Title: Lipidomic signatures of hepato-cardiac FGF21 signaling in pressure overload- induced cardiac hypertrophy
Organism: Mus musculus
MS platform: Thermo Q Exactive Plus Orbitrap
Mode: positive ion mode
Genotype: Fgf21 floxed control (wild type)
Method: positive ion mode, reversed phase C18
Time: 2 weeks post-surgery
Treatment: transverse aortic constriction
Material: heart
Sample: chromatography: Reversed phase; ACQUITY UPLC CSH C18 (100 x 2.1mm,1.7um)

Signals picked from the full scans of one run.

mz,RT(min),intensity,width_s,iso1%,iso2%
599.503,5.56,2.5e5,9,46,-
716.522,5.56,1.4e5,15,-,-
867.566,5.56,1.0e5,6,-,-
834.599,5.58,1.1e6,8,56,14
789.562,5.58,7.1e5,4,-,-
822.527,5.58,4.6e5,21,48,12
848.577,5.58,3.5e5,9,45,-
1249.737,5.58,1.9e5,5,65,-
582.472,5.58,1.2e5,6,-,-
909.609,5.58,9.0e4,8,56,-
385.346,5.58,8.4e4,6,-,-
184.073,5.59,1.2e6,6,-,-
906.599,5.59,5.1e5,9,67,-
840.587,5.59,4.6e5,14,54,-
776.559,5.59,3.2e5,18,-,-
1227.756,5.59,1.9e5,5,71,44
389.396,5.59,1.1e5,53,-,-
327.007,5.59,8.1e4,50,-,-
880.583,5.61,1.4e6,8,54,-
882.602,5.61,6.4e5,9,61,30
880.563,5.61,2.3e5,7,-,-
805.584,5.61,9.8e4,6,-,-
348.237,5.61,9.7e4,34,-,-
791.514,5.63,7.0e5,4,-,-
896.615,5.63,2.0e5,8,63,-
445.367,5.63,1.1e5,4,-,-
261.228,5.63,7.8e4,30,-,-
647.503,5.65,1.5e6,8,59,-
810.502,5.65,1.5e6,12,54,12
692.522,5.65,9.7e5,7,39,-
875.626,5.65,9.6e5,8,62,18
625.519,5.65,7.3e5,7,44,-
766.538,5.65,7.1e5,7,44,-
889.642,5.65,6.5e5,8,54,-
902.573,5.65,4.3e5,7,-,-
758.513,5.65,3.2e5,6,50,42
885.546,5.65,2.3e5,7,42,-
836.541,5.65,1.9e5,14,50,-
826.475,5.65,1.7e5,9,-,-
799.565,5.65,1.6e5,7,-,-
486.502,5.65,1.5e5,51,-,-
814.556,5.65,1.4e5,7,-,-
648.467,5.65,1.2e5,8,-,-
822.590,5.65,1.0e5,16,-,-
432.279,5.65,9.3e4,49,-,-
164.107,5.65,8.9e4,48,-,-
193.122,5.65,8.3e4,19,-,-
768.554,5.68,1.7e6,8,45,13
647.481,5.68,2.3e5,8,-,-
764.518,5.68,2.2e5,11,77,-
844.523,5.68,1.9e5,11,-,-
798.564,5.68,1.9e5,12,-,-
199.367,5.68,1.6e5,5,-,-
440.358,5.68,1.5e5,239,44,-
796.527,5.68,1.4e5,7,-,-
647.455,5.68,1.4e5,7,-,-
694.460,5.68,1.3e5,5,-,-
914.637,5.68,1.2e5,7,-,-
734.549,5.68,1.2e5,7,-,-
383.279,5.68,1.1e5,8,-,-
199.364,5.68,9.3e4,6,-,-
170.117,5.68,9.2e4,48,-,-
201.767,5.68,9.2e4,5,-,-
496.420,5.68,8.0e4,48,-,-
432.237,5.68,7.5e4,30,-,-
201.764,5.68,7.3e4,5,-,-
902.549,5.68,7.2e4,7,-,-
865.568,5.69,1.1e6,9,57,-
649.519,5.69,8.4e5,9,60,13
848.542,5.69,4.8e5,9,45,21
784.585,5.69,4.5e5,7,42,-
865.548,5.69,1.8e5,8,40,-
893.600,5.69,1.7e5,13,71,-
404.409,5.69,1.2e5,5,-,-
329.004,5.69,9.6e4,47,-,-
614.483,5.69,8.9e4,50,-,-
227.127,5.69,7.5e4,51,-,-
864.621,5.71,8.5e5,15,59,18
746.512,5.71,8.2e5,8,-,-
510.370,5.71,3.4e5,7,90,-
935.646,5.71,2.5e5,13,61,-
767.578,5.71,2.2e5,10,-,-
864.601,5.71,1.3e5,7,-,-
542.565,5.71,1.1e5,41,-,-
845.439,5.71,1.1e5,12,-,-
950.666,5.71,8.8e4,11,-,-
168.102,5.71,8.3e4,50,-,-
237.148,5.71,7.6e4,29,-,-
282.278,5.71,7.5e4,47,-,-
828.550,5.72,1.2e6,11,61,-
715.574,5.72,5.7e5,11,49,-
164.143,5.72,4.1e5,17,-,-
765.052,5.72,3.2e5,6,39,-
850.249,5.72,2.7e5,5,53,39
878.572,5.72,2.2e5,9,-,-
805.540,5.72,1.3e5,6,-,-
286.310,5.72,1.1e5,52,-,-
750.544,5.72,7.6e4,6,-,-
814.605,5.74,4.7e5,19,45,-
794.508,5.74,8.2e4,18,-,-
802.535,5.76,4.7e5,16,53,-
838.605,5.76,3.5e5,13,69,-
732.496,5.76,2.0e5,9,55,-
828.533,5.76,1.3e5,15,46,-
800.591,5.76,1.1e5,18,50,-
181.122,5.76,7.1e4,27,-,-
778.537,5.77,8.4e5,14,43,-
688.491,5.77,3.4e5,8,57,-
949.662,5.77,1.5e5,11,-,-
907.617,5.77,1.2e5,11,-,-
786.527,5.77,1.2e5,19,-,-
854.566,5.79,6.2e5,9,57,-
824.578,5.79,5.5e5,9,50,15
741.551,5.79,3.2e5,7,32,-
337.273,5.79,1.7e5,8,-,-
195.122,5.79,1.5e5,12,-,-
772.528,5.79,1.5e5,7,-,-
313.273,5.79,1.2e5,24,-,-
562.566,5.79,1.2e5,5,-,-
424.362,5.79,1.1e5,55,-,-
372.222,5.79,8.1e4,52,-,-
784.489,5.79,7.0e4,4,-,-
792.578,5.81,6.1e5,13,34,-
890.637,5.81,5.0e5,7,48,14
734.578,5.81,3.6e5,6,44,29
810.599,5.81,3.2e5,14,58,-
848.636,5.81,3.2e5,7,38,-
834.620,5.81,2.7e5,6,63,-
572.524,5.81,1.3e5,6,-,-
167.118,5.81,1.0e5,53,-,-
390.248,5.81,8.2e4,8,-,-
224.128,5.83,1.4e6,35,-,-
169.170,5.83,8.7e5,15,14,-
769.499,5.83,6.4e5,7,43,-
738.543,5.83,5.8e5,8,43,-
841.552,5.83,2.5e5,8,-,-
664.527,5.83,2.1e5,9,43,-
877.625,5.83,2.1e5,7,27,-
752.559,5.83,1.9e5,13,37,-
742.479,5.83,1.7e5,6,31,-
153.138,5.83,1.4e5,55,-,-
396.331,5.83,1.2e5,54,-,-
412.793,5.83,8.9e4,12,-,-
334.221,5.83,8.0e4,47,-,-
426.822,5.83,7.3e4,6,-,-
517.902,5.84,9.2e5,8,69,-
821.577,5.84,5.4e5,10,16,-
1034.796,5.84,3.9e5,6,66,20
846.598,5.84,3.0e5,8,53,-
817.593,5.84,1.9e5,6,-,-
345.603,5.84,1.3e5,5,60,-
625.587,5.84,1.2e5,5,-,-
815.539,5.84,9.5e4,9,-,-
526.292,5.84,8.8e4,9,-,-
320.206,5.84,8.3e4,33,-,-
162.127,5.84,8.2e4,24,-,-
167.154,5.86,9.5e5,17,-,-
562.519,5.86,1.9e5,6,35,-
152.070,5.86,1.3e5,54,-,-
774.564,5.86,7.9e4,8,-,-
418.279,5.86,7.5e4,10,-,-
728.559,5.86,7.1e4,16,-,-
613.518,5.88,9.6e5,7,36,10
718.538,5.88,8.1e5,18,-,-
866.590,5.88,1.6e5,8,71,-
570.457,5.88,9.2e4,52,-,-
890.552,5.88,8.7e4,4,-,-
370.258,5.88,7.0e4,32,-,-
890.574,5.89,5.1e5,7,51,-
525.045,5.91,6.4e5,10,113,-
760.585,5.91,3.5e5,10,54,-
873.547,5.91,2.7e5,8,58,-
627.534,5.91,2.1e5,8,36,-
394.035,5.91,1.7e5,6,-,-
827.610,5.91,1.7e5,18,-,-
904.590,5.91,1.4e5,6,39,-
196.133,5.91,9.7e4,18,-,-
787.061,5.92,5.1e5,8,96,-
820.523,5.92,4.6e5,15,-,-
760.564,5.92,3.4e5,12,51,-
195.766,5.92,3.1e5,9,-,-
836.555,5.92,1.8e5,10,-,-
885.493,5.92,1.8e5,13,57,-
852.610,5.92,1.6e5,9,-,-
195.763,5.92,1.3e5,9,-,-
599.503,5.92,1.2e5,10,51,-
781.848,5.92,1.2e5,9,-,-
1235.801,5.92,1.1e5,8,113,-
556.441,5.92,8.5e4,34,-,-
772.489,5.92,8.1e4,5,-,-
226.120,5.92,7.0e4,8,-,-
798.524,5.92,7.0e4,13,-,-
780.538,5.95,3.1e5,7,-,-
810.525,5.95,2.8e5,12,65,-
1201.807,5.95,2.2e5,6,166,-
838.537,5.95,1.9e5,7,-,-
805.049,5.95,1.3e5,9,-,-
1195.329,5.95,1.3e5,8,145,-
884.494,5.95,1.2e5,10,-,-
270.315,5.95,9.6e4,52,-,-
211.132,5.95,8.2e4,47,-,-
826.606,5.97,2.9e5,17,-,-
722.512,5.97,2.2e5,14,52,-
899.646,5.97,1.4e5,11,-,-
941.544,5.97,1.0e5,10,-,-
783.278,5.97,9.4e4,7,-,-
794.058,5.97,8.1e4,7,-,-
714.507,5.98,1.5e6,8,37,9
840.603,5.98,1.8e5,16,-,-
801.539,5.98,1.3e5,8,61,-
708.496,5.98,9.4e4,6,-,-
164.143,6.00,4.4e5,22,-,-
851.633,6.00,3.2e5,8,51,-
426.320,6.00,2.8e5,6,59,-
742.575,6.00,2.7e5,11,50,-
821.526,6.00,2.5e5,13,-,-
1024.676,6.00,1.4e5,6,-,-
872.538,6.00,1.1e5,11,-,-
837.558,6.00,9.4e4,11,-,-
866.521,6.00,7.2e4,11,-,-
840.621,6.02,1.6e6,19,51,14
844.583,6.02,5.1e5,18,-,-
915.677,6.02,1.2e5,14,51,-
458.471,6.02,1.1e5,51,-,-
554.477,6.02,7.8e4,5,-,-
745.585,6.04,2.8e5,8,44,-
889.528,6.04,9.2e4,15,-,-
796.526,6.04,8.9e4,8,-,-
751.583,6.06,1.5e6,6,48,12
788.557,6.06,1.3e6,17,51,-
376.294,6.06,7.2e5,8,50,-
836.518,6.06,1.9e5,8,62,-
911.648,6.06,7.5e4,7,-,-
167.154,6.08,9.0e5,24,-,-
786.503,6.08,5.0e5,9,48,-
836.616,6.08,1.2e5,9,-,-
890.638,6.08,1.0e5,7,-,-
394.352,6.08,7.2e4,32,-,-
691.575,6.09,1.1e5,11,-,-
346.221,6.09,9.9e4,53,-,-
908.616,6.09,7.1e4,9,-,-
171.185,6.12,8.6e5,39,12,-
777.612,6.12,2.0e5,11,52,-
760.490,6.12,1.3e5,8,53,-
180.138,6.12,1.0e5,24,-,-
849.547,6.12,9.0e4,8,-,-
198.148,6.12,7.4e4,49,-,-
169.170,6.13,8.4e5,28,-,-
353.291,6.13,3.9e5,8,41,-
374.253,6.13,8.9e4,22,-,-
195.122,6.15,1.6e5,21,-,-
960.733,6.15,1.1e5,6,-,-
364.232,6.15,8.6e4,18,-,-
183.101,6.15,7.6e4,51,-,-
888.622,6.15,7.5e4,11,-,-
589.518,6.16,3.4e5,10,-,-
339.288,6.16,3.1e5,10,-,-
798.503,6.16,2.8e5,9,41,-
718.583,6.16,2.6e5,3,-,-
838.571,6.16,1.8e5,9,57,-
815.607,6.16,1.5e5,6,-,-
874.642,6.16,1.1e5,4,-,-
474.284,6.16,1.1e5,15,-,-
318.190,6.16,1.1e5,16,-,-
852.622,6.16,9.2e4,4,-,-
867.577,6.16,9.2e4,7,-,-
406.279,6.16,8.1e4,27,-,-
882.599,6.19,1.9e6,11,59,20
740.559,6.19,1.3e6,14,48,9
601.518,6.19,1.3e6,8,40,-
370.354,6.19,1.2e6,11,-,-
812.518,6.19,5.5e5,6,52,-
714.543,6.19,5.0e5,12,47,-
563.503,6.19,4.3e5,8,42,-
877.642,6.19,3.2e5,5,40,-
802.607,6.19,2.6e5,5,-,-
649.518,6.19,2.5e5,5,-,-
882.578,6.19,2.4e5,9,-,-
625.519,6.19,2.1e5,10,-,-
752.544,6.19,1.9e5,5,-,-
836.539,6.19,1.7e5,6,-,-
894.638,6.19,1.6e5,4,-,-
824.541,6.19,1.5e5,8,-,-
734.568,6.19,1.3e5,6,-,-
228.195,6.19,1.1e5,51,-,-
402.284,6.19,1.0e5,9,-,-
420.258,6.19,7.2e4,10,-,-
448.290,6.19,7.1e4,50,-,-
820.581,6.22,1.4e6,10,65,-
584.297,6.22,1.3e6,8,-,-
823.557,6.22,1.1e6,6,-,-
566.287,6.22,9.5e5,6,-,-
789.589,6.22,9.0e5,6,-,-
690.543,6.22,5.7e5,8,-,-
762.506,6.22,4.6e5,6,-,-
859.582,6.22,4.4e5,6,-,-
695.484,6.22,2.8e5,10,89,-
460.268,6.22,1.5e5,14,-,-
462.305,6.22,1.4e5,6,-,-
1407.142,6.29,6.4e5,7,-,-
201.763,6.32,1.5e6,5,-,-
807.319,6.32,1.3e6,10,-,-
560.901,6.32,5.2e5,9,52,-
188.106,6.32,1.9e5,11,-,-
716.558,6.33,1.0e6,16,53,-
188.108,6.33,5.1e5,11,-,-
202.016,6.33,5.0e5,8,-,-
201.514,6.33,3.5e5,11,-,-
422.761,6.33,2.0e5,16,-,-
764.557,6.37,1.7e6,12,51,-
805.575,6.37,1.1e6,9,-,-
805.810,6.37,9.9e5,10,64,-
520.508,6.37,5.0e5,9,-,-
226.119,6.37,3.3e5,12,-,-
201.763,6.40,1.1e6,8,-,-
820.582,6.40,1.0e6,8,-,-
718.518,6.43,6.2e5,7,-,-
776.523,6.43,6.2e5,6,-,-
690.543,6.44,2.8e5,20,-,-
1238.809,6.44,2.3e5,7,-,-
161.107,6.44,1.3e5,9,-,-
718.536,6.46,1.1e6,8,-,-
817.592,6.46,7.1e5,7,-,-
765.566,6.46,5.0e5,10,-,-
802.576,6.46,3.8e5,18,68,-
772.575,6.48,1.7e6,20,-,-
814.534,6.48,3.7e5,11,-,-
844.520,6.48,2.6e5,9,-,-
1251.316,6.48,2.3e5,11,-,-
204.975,6.48,1.3e5,9,-,-
152.107,6.48,1.2e5,17,-,-
205.104,6.48,1.1e5,7,-,-
184.985,6.48,8.5e4,11,-,-
790.539,6.50,1.1e6,10,49,-
224.127,6.50,8.5e5,7,-,-
781.558,6.50,5.3e5,14,-,-
722.510,6.50,5.1e5,9,-,-
158.154,6.50,1.5e5,9,-,-
399.250,6.50,1.5e5,17,-,-
195.122,6.50,1.4e5,6,-,-
484.384,6.50,1.4e5,17,-,-
152.070,6.50,1.4e5,15,-,-
305.302,6.50,1.1e5,16,-,-
204.980,6.50,1.1e5,12,-,-
355.283,6.50,9.1e4,15,-,-
478.292,6.50,8.2e4,8,-,-
577.518,6.52,4.3e5,11,49,-
204.855,6.52,3.7e5,9,-,-
204.977,6.52,2.2e5,8,-,-
358.367,6.52,7.2e4,11,-,-
829.535,6.54,2.4e5,11,-,-
776.579,6.54,2.1e5,8,-,-
334.337,6.54,2.1e5,37,-,-
150.127,6.54,2.0e5,22,-,-
845.524,6.54,1.7e5,10,-,-
204.983,6.54,1.7e5,9,-,-
242.284,6.54,1.4e5,7,-,-
208.270,6.54,1.1e5,7,-,-
854.563,6.56,1.4e6,11,64,20
164.143,6.56,3.8e5,21,-,-
735.572,6.56,1.6e5,6,-,-
486.502,6.56,1.4e5,19,-,-
698.557,6.56,1.4e5,6,-,-
184.180,6.56,1.4e5,16,-,-
691.547,6.56,1.4e5,13,-,-
419.315,6.56,1.4e5,15,-,-
172.189,6.56,1.2e5,18,-,-
286.310,6.56,1.1e5,10,-,-
153.091,6.56,9.1e4,16,-,-
752.521,6.58,8.9e5,11,49,-
163.075,6.58,1.7e5,15,-,-
842.603,6.58,1.7e5,11,-,-
482.404,6.58,1.3e5,17,-,-
751.571,6.58,1.1e5,9,-,-
374.341,6.58,1.0e5,9,-,-
858.501,6.58,9.7e4,7,-,-
205.337,6.58,8.8e4,7,-,-
424.487,6.59,1.6e5,18,-,-
876.621,6.59,1.6e5,8,-,-
424.362,6.59,1.4e5,8,-,-
300.201,6.59,1.2e5,18,-,-
156.138,6.59,1.0e5,15,-,-
793.593,6.61,1.4e6,17,-,-
890.638,6.61,9.0e5,13,58,-
659.491,6.61,7.4e5,12,98,-
774.544,6.61,5.8e5,8,51,-
439.996,6.61,5.4e5,10,60,-
923.648,6.61,4.7e5,13,61,-
937.664,6.61,3.2e5,8,68,-
672.497,6.61,2.9e5,10,61,-
338.341,6.61,2.7e5,17,-,-
368.424,6.61,2.3e5,17,-,-
239.148,6.61,1.8e5,18,-,-
949.663,6.61,1.7e5,6,-,-
1317.974,6.61,1.6e5,7,-,-
388.253,6.61,1.4e5,19,-,-
318.190,6.61,1.3e5,13,-,-
153.138,6.61,1.2e5,17,-,-
616.463,6.61,1.1e5,15,-,-
468.389,6.61,9.5e4,7,-,-
